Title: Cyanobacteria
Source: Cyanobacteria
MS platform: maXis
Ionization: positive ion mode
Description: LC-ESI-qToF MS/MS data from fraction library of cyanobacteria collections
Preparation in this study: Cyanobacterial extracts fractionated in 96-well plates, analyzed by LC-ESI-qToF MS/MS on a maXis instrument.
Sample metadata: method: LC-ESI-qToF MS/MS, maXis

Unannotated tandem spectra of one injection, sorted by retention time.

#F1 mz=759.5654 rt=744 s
strong (>30%): 759.573
medium (5-30%): 535.324 647.447 648.448 757.030
weak (<5%): 226.951 253.077 423.196 536.330 649.462 755.477 756.537 756.660 757.526

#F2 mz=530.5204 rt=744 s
strong (>30%): 530.527
medium (5-30%): 158.963 226.949 528.422 528.558
weak (<5%): 255.240 256.960 276.114 393.227 419.962 455.318 491.174 492.353 527.436

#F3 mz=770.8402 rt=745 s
strong (>30%): 158.964 226.952 362.922 430.911 498.898 566.884 634.883
medium (5-30%): 122.098 204.080 228.950 257.078 331.018 702.871 709.472

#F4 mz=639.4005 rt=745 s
strong (>30%): 639.409
medium (5-30%): 122.095 136.114 227.965 271.147 363.938 373.273 401.953 553.298 569.313 570.321 598.596 637.338 637.381

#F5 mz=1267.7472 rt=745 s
strong (>30%): 1199.771 1200.776 1201.771 1267.764
medium (5-30%): 447.931 500.183 515.888 761.902 1045.743 1128.776 1198.753 1200.463 1201.253 1202.802

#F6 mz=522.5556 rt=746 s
strong (>30%): 125.130 165.923 199.099 232.136 268.293 270.281 270.313 282.319 298.344 325.326 390.277 441.138 451.037 490.805

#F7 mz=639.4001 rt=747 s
strong (>30%): 122.101 148.938 226.956 227.955 228.962 283.256 284.269 312.299 327.145 522.603 566.895 568.156 569.312 570.314

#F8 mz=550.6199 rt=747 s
strong (>30%): 508.546 509.551 550.626
medium (5-30%): 226.949 280.297 284.293 344.866 420.191 481.260 486.111 492.547 493.564 506.581 548.575

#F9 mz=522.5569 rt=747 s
strong (>30%): 522.563
medium (5-30%): 184.889 184.975 267.290 270.281 284.294 385.890 400.156 419.967 455.313 455.362 488.259 519.300 520.586

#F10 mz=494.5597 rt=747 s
strong (>30%): 226.951 494.564
medium (5-30%): 129.985 158.020 207.203 268.303 270.320 289.897 331.178 353.396 364.778 459.768 463.270 492.546

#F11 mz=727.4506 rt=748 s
strong (>30%): 226.951 362.924 420.892 685.438 686.441
medium (5-30%): 252.874 273.989 430.924 447.346 521.859 559.400 687.439 725.388 725.504

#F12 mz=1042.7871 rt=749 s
strong (>30%): 226.952 362.929 430.917 538.598 906.822
medium (5-30%): 158.964 314.964 530.525 539.596 540.596 651.879 702.875 770.847 974.810

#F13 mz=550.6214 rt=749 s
strong (>30%): 508.546 509.547 550.625
medium (5-30%): 150.134 212.142 226.969 254.283 259.914 282.311 287.281 287.889 479.278 481.265 548.583

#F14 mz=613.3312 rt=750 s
strong (>30%): 108.078 158.964 159.116 165.014 226.953 282.284 311.927 340.964 341.214 362.924 406.954 567.801 571.435 610.369

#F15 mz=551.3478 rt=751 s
strong (>30%): 508.538 509.540 551.347
medium (5-30%): 226.950 312.327 381.114 479.206 481.255 507.561 510.545 518.839 548.574 549.369 549.573
